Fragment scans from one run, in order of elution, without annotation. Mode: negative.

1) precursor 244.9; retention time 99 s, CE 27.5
162.0 100
200.0 13
227.1 5
201.1 3
130.0 2

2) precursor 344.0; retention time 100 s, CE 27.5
300.0 100
190.1 36
282.0 20
233.9 8
302.1 7
326.1 4
285.1 3
258.2 2

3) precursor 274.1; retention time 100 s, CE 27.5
230.1 100
173.1 12

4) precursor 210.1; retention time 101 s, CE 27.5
192.0 100

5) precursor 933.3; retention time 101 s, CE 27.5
915.3 100
916.3 40
743.3 7
897.4 5
898.3 3
744.2 3
761.4 3

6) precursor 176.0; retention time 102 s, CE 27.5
176.0 100
148.0 6
147.3 1
149.1 1

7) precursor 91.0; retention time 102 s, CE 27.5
91.0 100
70.9 7
59.0 5
88.9 5

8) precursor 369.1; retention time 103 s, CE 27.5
352.1 100
243.1 71
199.1 71
202.1 66
261.0 52
279.0 25
271.1 22
181.1 21
249.1 20
296.2 11
211.1 10
169.1 10
351.1 9
309.1 6
289.2 5
307.3 4
231.1 4
241.1 4
158.1 4
217.0 3
213.1 2

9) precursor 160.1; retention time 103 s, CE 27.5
159.9 100
115.9 1

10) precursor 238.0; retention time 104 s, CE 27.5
194.0 100

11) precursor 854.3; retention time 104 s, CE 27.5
725.2 100
501.1 49
372.1 18
581.2 14
836.3 12
726.3 10
272.2 10
502.2 5
499.1 2

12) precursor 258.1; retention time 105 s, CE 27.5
240.1 100
196.1 36
125.0 26
99.9 19
139.0 16
214.1 15
241.1 12
167.0 9
201.0 6
124.0 5
215.1 5
197.2 5
239.1 4
130.1 4
178.1 3
213.0 2

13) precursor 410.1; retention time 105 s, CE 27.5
290.1 100
393.1 83
392.1 19
273.1 6
229.1 5
349.2 5
375.3 3

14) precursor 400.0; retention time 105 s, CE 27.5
356.1 100
194.0 73
382.1 5
284.2 4
238.0 4
381.0 2
279.1 2

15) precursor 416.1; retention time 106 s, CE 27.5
125.0 100
373.2 33
374.1 33
230.0 31
290.1 28
175.9 8
399.1 8
157.9 5
126.1 5
223.1 4
230.9 4
372.3 4
218.1 4
291.1 4
355.2 3
206.0 2
398.4 2

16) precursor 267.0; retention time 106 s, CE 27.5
249.9 100
206.0 67
223.1 15
194.1 6

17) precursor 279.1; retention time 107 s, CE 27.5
159.9 100
235.0 9
261.1 8
144.0 7

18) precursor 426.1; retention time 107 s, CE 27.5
134.9 100
290.0 54
230.1 25
158.0 15
217.9 12
384.2 9
291.1 8
176.0 7
136.0 7
385.2 6
408.2 6
383.3 5
283.0 5
347.1 5
381.3 4
231.1 4
208.0 3
176.9 3
353.0 2
142.2 2
407.0 2

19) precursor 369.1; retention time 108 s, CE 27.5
352.0 100
199.1 40
243.1 32
202.0 31
261.0 24
249.1 13
181.1 10
279.0 10
271.1 10
169.1 8
211.1 6
296.1 5
309.1 3
241.1 3
231.1 2

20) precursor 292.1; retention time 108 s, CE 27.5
202.0 100
244.0 43
130.1 12
232.2 10
274.1 7
161.0 7
100.9 5
172.1 5
214.1 3

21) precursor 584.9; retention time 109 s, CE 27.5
292.0 100
202.1 16
244.2 6

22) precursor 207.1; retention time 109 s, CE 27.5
190.1 100

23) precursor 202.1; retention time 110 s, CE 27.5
130.0 100

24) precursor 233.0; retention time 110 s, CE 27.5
153.0 100
154.1 7
80.9 4
96.9 3

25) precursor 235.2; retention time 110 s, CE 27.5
154.0 100
153.0 58
154.9 10
81.0 4
82.9 3
96.9 3

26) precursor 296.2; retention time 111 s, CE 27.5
150.0 100
206.0 13
132.9 9
151.0 7
264.1 6
278.2 5
164.0 4
191.0 3
255.1 2

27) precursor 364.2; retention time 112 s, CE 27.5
277.1 100
278.2 10
217.1 3
319.0 2

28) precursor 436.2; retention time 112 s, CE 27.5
346.1 100
418.2 16
274.1 15
347.2 15
376.1 14
316.2 4
302.1 4
400.2 4
314.1 3
358.3 3
392.1 3
419.2 2
230.1 2

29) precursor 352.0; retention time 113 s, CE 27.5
308.1 100
334.0 3

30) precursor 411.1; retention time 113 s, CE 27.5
128.0 100
134.0 68
282.0 18
366.2 2
392.4 2

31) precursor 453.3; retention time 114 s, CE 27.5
231.0 100
221.1 11
435.2 11
337.2 9
232.1 6
343.2 4
213.0 4
187.1 3
434.0 3

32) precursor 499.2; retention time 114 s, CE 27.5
272.1 100
254.1 13
226.1 9
273.2 5
179.0 4
210.0 4
481.0 4

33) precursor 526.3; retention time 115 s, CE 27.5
439.2 100
440.2 20
308.1 10
379.2 4

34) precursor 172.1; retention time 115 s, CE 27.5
154.0 100
172.1 30

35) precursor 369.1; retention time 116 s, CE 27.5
352.1 100
259.0 87
243.1 86
202.0 74
199.1 69
271.1 68
261.1 62
351.2 59
279.1 43
249.0 27
333.1 24
181.0 23
172.1 22
173.1 21
296.2 16
211.2 12
270.3 12
169.1 12
259.9 11
309.2 10
350.4 5
217.0 5
289.0 5
190.0 5
325.1 5
231.1 5
241.1 5
174.0 4
307.1 4
308.2 4
155.2 4
295.6 3
324.3 3
322.0 3
273.2 3
288.3 3

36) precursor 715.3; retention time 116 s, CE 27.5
542.3 100
541.5 26
369.2 25
540.7 4
368.2 3
543.4 2

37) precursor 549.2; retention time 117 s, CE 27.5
387.1 100
358.1 71
354.1 51
352.1 50
190.0 31
196.0 23
310.1 22
353.1 14
343.1 13
192.0 11
388.1 7
309.2 6
238.1 5
490.3 5
359.2 4
284.1 3
505.2 3
355.1 2
369.1 2
190.9 2
340.1 2

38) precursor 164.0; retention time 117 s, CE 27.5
147.0 100
164.0 24

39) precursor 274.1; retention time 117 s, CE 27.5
194.0 100
192.0 10
195.1 9

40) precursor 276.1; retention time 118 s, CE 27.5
195.0 100
194.1 55
196.1 10
193.0 10
192.1 6

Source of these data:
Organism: Rattus norvegicus
Mass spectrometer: Thermo Q Exactive Orbitrap
Preparation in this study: Brain hemisphere flash frozen in liquid nitrogen; reversed phase ACE Excel 2 C18-PFP column (100 x 2.1 mm, 2 um); Thermo Q Exactive Orbitrap, positive and negative modes.
Method: negative mode, reversed phase C18-PFP
Material: brain tissue
Sample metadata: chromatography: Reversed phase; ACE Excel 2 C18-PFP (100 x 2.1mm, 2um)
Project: Cocaine administration and withdrawal
